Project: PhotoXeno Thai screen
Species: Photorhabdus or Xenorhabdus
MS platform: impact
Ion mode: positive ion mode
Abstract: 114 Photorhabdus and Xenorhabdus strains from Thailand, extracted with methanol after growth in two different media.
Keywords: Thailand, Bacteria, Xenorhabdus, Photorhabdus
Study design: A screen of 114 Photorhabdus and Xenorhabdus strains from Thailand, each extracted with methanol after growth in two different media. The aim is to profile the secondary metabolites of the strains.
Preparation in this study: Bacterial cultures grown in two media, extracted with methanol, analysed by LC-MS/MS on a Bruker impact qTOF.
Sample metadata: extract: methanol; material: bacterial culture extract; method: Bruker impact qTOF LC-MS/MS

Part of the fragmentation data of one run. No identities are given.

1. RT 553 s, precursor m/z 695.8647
99.080 | 7%;
102.066 | 22%;
113.060 | 3%;
115.075 | 4%;
117.090 | 15%;
124.080 | 22%;
133.085 | 48%;
143.118 | 5%;
144.077 | 6%;
146.094 | 15%;
155.099 | 8%;
157.124 | 3%;
166.090 | 7%;
168.107 | 9%;
175.132 | 3%;
177.112 | 23%;
188.103 | 5%;
190.119 | 5%;
199.125 | 6%;
210.117 | 5%;
214.144 | 3%;
221.138 | 9%;
232.129 | 3%;
243.152 | 4%;
253.155 | 7%;
265.162 | 4%;
267.171 | 3%;
271.165 | 5%;
343.195 | 3%;
356.254 | 7%;
370.236 | 5%;
384.250 | 16%;
385.251 | 5%;
497.332 | 10%;
498.335 | 3%;
695.870 | 100%

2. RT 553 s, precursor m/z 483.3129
95.080 | 12%;
102.067 | 84%;
115.075 | 14%;
117.090 | 15%;
124.079 | 74%;
126.053 | 14%;
128.105 | 16%;
129.103 | 41%;
130.083 | 15%;
133.086 | 100%;
139.032 | 13%;
146.092 | 12%;
147.075 | 19%;
147.113 | 16%;
155.093 | 13%;
156.100 | 16%;
158.070 | 20%;
160.047 | 17%;
178.114 | 12%;
196.135 | 14%;
209.063 | 16%;
209.130 | 13%;
272.174 | 14%;
292.135 | 14%;
310.692 | 14%;
317.163 | 13%;
351.128 | 14%;
371.789 | 13%;
390.817 | 15%;
392.283 | 14%;
403.212 | 12%;
430.245 | 14%;
444.150 | 17%;
446.970 | 14%;
473.315 | 17%;
475.664 | 17%

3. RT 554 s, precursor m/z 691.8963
99.079 | 18%;
102.067 | 67%;
115.075 | 10%;
117.090 | 19%;
124.080 | 65%;
133.085 | 100%;
143.118 | 27%;
144.076 | 23%;
146.094 | 32%;
155.099 | 17%;
157.122 | 12%;
166.090 | 19%;
168.107 | 11%;
171.113 | 11%;
172.133 | 17%;
177.112 | 42%;
182.118 | 39%;
196.133 | 12%;
200.128 | 18%;
201.125 | 12%;
221.139 | 12%;
253.155 | 95%;
254.157 | 11%;
267.171 | 10%;
271.165 | 38%;
342.238 | 26%;
343.198 | 17%;
356.255 | 11%;
370.234 | 44%;
371.237 | 14%;
384.249 | 27%;
483.318 | 15%;
497.331 | 13%;
687.882 | 17%;
688.386 | 12%;
688.886 | 13%

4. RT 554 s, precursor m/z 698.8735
99.079 | 22%;
101.096 | 5%;
102.067 | 50%;
113.058 | 5%;
115.074 | 7%;
117.090 | 26%;
124.080 | 54%;
131.070 | 6%;
133.085 | 100%;
134.088 | 6%;
144.076 | 21%;
146.093 | 34%;
155.099 | 22%;
157.123 | 18%;
166.090 | 20%;
168.108 | 14%;
175.097 | 6%;
177.112 | 56%;
188.103 | 18%;
190.120 | 8%;
199.125 | 7%;
210.117 | 11%;
212.134 | 5%;
221.139 | 20%;
232.130 | 8%;
243.151 | 6%;
253.154 | 6%;
254.144 | 5%;
265.165 | 10%;
370.233 | 6%;
384.248 | 7%;
695.870 | 94%;
696.371 | 72%;
696.872 | 41%;
697.373 | 15%;
698.879 | 65%

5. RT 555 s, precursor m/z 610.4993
99.079 | 9%;
102.066 | 67%;
111.072 | 5%;
113.058 | 4%;
115.075 | 7%;
117.090 | 16%;
124.080 | 58%;
129.101 | 4%;
131.070 | 8%;
133.085 | 100%;
134.089 | 6%;
144.076 | 17%;
146.093 | 26%;
155.098 | 15%;
157.122 | 7%;
166.090 | 12%;
168.106 | 9%;
175.096 | 4%;
177.112 | 32%;
188.103 | 5%;
210.116 | 4%;
221.138 | 8%;
610.503 | 7%

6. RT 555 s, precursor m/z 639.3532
99.079 | 15%;
102.066 | 72%;
111.071 | 4%;
115.075 | 10%;
117.090 | 18%;
124.080 | 58%;
131.070 | 9%;
133.085 | 100%;
134.089 | 6%;
144.076 | 15%;
146.093 | 33%;
155.098 | 16%;
157.122 | 10%;
166.090 | 13%;
168.107 | 17%;
177.112 | 39%;
188.102 | 8%;
190.120 | 6%;
221.138 | 8%;
232.131 | 4%;
253.155 | 8%

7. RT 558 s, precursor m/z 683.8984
99.080 | 8%;
102.067 | 35%;
117.090 | 25%;
124.080 | 45%;
129.102 | 14%;
133.086 | 85%;
143.117 | 9%;
144.076 | 16%;
146.093 | 26%;
155.099 | 16%;
157.122 | 7%;
166.090 | 18%;
168.107 | 15%;
177.112 | 47%;
186.149 | 7%;
188.103 | 15%;
190.120 | 8%;
199.125 | 11%;
210.116 | 10%;
214.143 | 15%;
221.139 | 19%;
232.130 | 8%;
253.154 | 28%;
270.181 | 7%;
271.165 | 14%;
342.239 | 39%;
343.199 | 7%;
343.242 | 8%;
370.234 | 100%;
371.236 | 22%;
474.239 | 7%;
483.318 | 52%;
484.323 | 10%;
577.336 | 17%;
577.838 | 10%;
683.899 | 10%

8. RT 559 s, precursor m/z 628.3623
99.079 | 8%;
102.066 | 58%;
113.059 | 4%;
115.074 | 5%;
117.090 | 28%;
124.080 | 60%;
131.070 | 8%;
133.085 | 100%;
134.089 | 7%;
144.076 | 16%;
146.093 | 40%;
155.098 | 25%;
166.090 | 21%;
168.107 | 20%;
175.097 | 5%;
175.133 | 4%;
177.112 | 54%;
188.103 | 15%;
190.120 | 9%;
199.125 | 15%;
210.116 | 6%;
212.133 | 5%;
221.139 | 20%;
232.130 | 12%;
243.151 | 8%;
253.155 | 7%;
254.141 | 6%;
265.164 | 9%;
271.165 | 5%;
335.126 | 10%;
370.233 | 10%;
483.319 | 5%

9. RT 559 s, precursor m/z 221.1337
95.083 | 13%;
103.053 | 17%;
105.032 | 100%;
108.972 | 10%;
110.948 | 10%;
115.017 | 9%;
115.054 | 24%;
120.996 | 13%;
121.021 | 11%;
132.977 | 17%;
137.043 | 11%;
139.019 | 14%;
147.106 | 11%;
149.024 | 12%;
150.991 | 10%;
156.993 | 10%;
160.074 | 11%;
162.983 | 13%;
163.039 | 9%;
165.070 | 9%;
166.058 | 11%;
175.998 | 11%;
176.995 | 9%;
178.077 | 29%;
179.087 | 11%;
180.037 | 10%;
187.035 | 20%;
191.000 | 12%;
191.085 | 64%;
192.090 | 31%;
202.082 | 14%;
203.026 | 13%;
203.084 | 26%;
204.093 | 9%;
205.070 | 11%;
207.081 | 17%

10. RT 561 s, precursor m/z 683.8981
102.066 | 10%;
117.090 | 5%;
124.080 | 10%;
129.101 | 16%;
133.085 | 19%;
143.117 | 8%;
146.093 | 8%;
155.099 | 5%;
177.112 | 11%;
186.149 | 7%;
196.134 | 6%;
200.128 | 6%;
201.125 | 7%;
214.143 | 12%;
239.139 | 8%;
253.154 | 23%;
254.157 | 4%;
270.182 | 4%;
271.165 | 12%;
342.239 | 33%;
343.198 | 8%;
343.242 | 8%;
370.233 | 100%;
371.237 | 21%;
474.238 | 7%;
483.318 | 58%;
484.321 | 14%;
499.292 | 5%;
577.336 | 13%;
577.839 | 6%;
584.343 | 8%;
584.846 | 6%;
596.400 | 9%;
674.898 | 8%;
675.400 | 5%;
683.902 | 8%

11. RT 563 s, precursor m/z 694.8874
102.067 | 45%;
115.073 | 7%;
117.090 | 24%;
124.080 | 55%;
131.070 | 8%;
133.085 | 100%;
144.076 | 15%;
146.094 | 38%;
155.099 | 18%;
166.090 | 16%;
168.107 | 18%;
177.112 | 57%;
188.103 | 11%;
190.120 | 11%;
199.125 | 16%;
200.128 | 10%;
210.117 | 9%;
212.134 | 7%;
214.143 | 10%;
221.139 | 16%;
232.129 | 8%;
243.151 | 10%;
253.155 | 20%;
265.165 | 11%;
271.163 | 8%;
342.239 | 16%;
343.241 | 8%;
370.233 | 44%;
371.237 | 9%;
437.193 | 37%;
438.198 | 11%;
483.318 | 28%;
510.282 | 11%;
588.327 | 10%;
595.336 | 9%;
694.892 | 62%

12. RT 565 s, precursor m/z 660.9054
102.067 | 59%;
117.090 | 40%;
124.080 | 56%;
129.101 | 35%;
133.085 | 100%;
144.076 | 16%;
146.093 | 34%;
155.098 | 24%;
166.090 | 13%;
168.107 | 25%;
177.112 | 47%;
182.118 | 9%;
187.108 | 9%;
188.103 | 12%;
190.121 | 11%;
199.125 | 11%;
200.128 | 16%;
221.139 | 18%;
239.140 | 22%;
253.155 | 15%;
257.150 | 11%;
328.223 | 25%;
329.183 | 13%;
342.203 | 12%;
342.239 | 13%;
356.218 | 58%;
357.221 | 13%;
370.234 | 41%;
371.235 | 10%;
469.301 | 46%;
470.307 | 11%;
561.351 | 9%;
657.360 | 38%;
657.861 | 41%;
658.365 | 19%;
660.910 | 9%
